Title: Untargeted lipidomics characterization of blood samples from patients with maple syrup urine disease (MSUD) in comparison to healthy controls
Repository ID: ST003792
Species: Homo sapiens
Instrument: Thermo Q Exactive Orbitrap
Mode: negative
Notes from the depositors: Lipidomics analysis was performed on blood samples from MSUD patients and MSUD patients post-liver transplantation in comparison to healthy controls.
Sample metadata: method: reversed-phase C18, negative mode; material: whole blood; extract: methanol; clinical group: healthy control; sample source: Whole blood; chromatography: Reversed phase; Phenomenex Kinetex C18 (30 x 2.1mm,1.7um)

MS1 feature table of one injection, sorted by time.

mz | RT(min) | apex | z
915.6433 | 2.55 | 4.7e4 | -
676.1898 | 2.55 | 4.1e4 | -
490.3304 | 2.57 | 1.7e5 | -
727.4557 | 2.57 | 1.7e5 | 1
495.3691 | 2.57 | 1.3e5 | -
917.6602 | 2.57 | 1.1e5 | 1
403.2641 | 2.57 | 1.0e5 | -
701.4404 | 2.57 | 8.3e4 | 1
915.5260 | 2.57 | 6.7e4 | -
547.4372 | 2.57 | 6.5e4 | -
696.4239 | 2.57 | 6.2e4 | -
837.5115 | 2.57 | 5.8e4 | -
451.3797 | 2.57 | 4.7e4 | -
695.4196 | 2.57 | 4.4e4 | -
468.2889 | 2.57 | 4.0e4 | -
658.4902 | 2.58 | 2.0e5 | 1
646.4094 | 2.58 | 9.5e4 | -
357.2800 | 2.58 | 8.4e4 | -
674.4406 | 2.58 | 5.9e4 | -
532.3410 | 2.58 | 5.8e4 | -
948.5822 | 2.59 | 1.2e5 | 1
849.5158 | 2.59 | 1.0e5 | -
381.3376 | 2.59 | 5.9e4 | -
241.1080 | 2.59 | 4.7e4 | -
201.1125 | 2.59 | 4.4e4 | -
515.4109 | 2.59 | 4.3e4 | -
153.0909 | 2.59 | 2.9e4 | -
501.3952 | 2.61 | 1.6e5 | 1
1190.5848 | 2.61 | 1.3e5 | 1
652.4212 | 2.61 | 1.1e5 | -
877.5081 | 2.61 | 7.5e4 | -
742.4679 | 2.61 | 6.5e4 | -
255.2216 | 2.61 | 3.9e4 | -
914.5764 | 2.62 | 2.6e5 | 1
413.3061 | 2.62 | 1.6e5 | -
467.2865 | 2.62 | 1.3e5 | -
836.5082 | 2.62 | 1.2e5 | -
798.4930 | 2.62 | 9.9e4 | -
753.4709 | 2.62 | 7.5e4 | 1
376.2969 | 2.62 | 7.2e4 | -
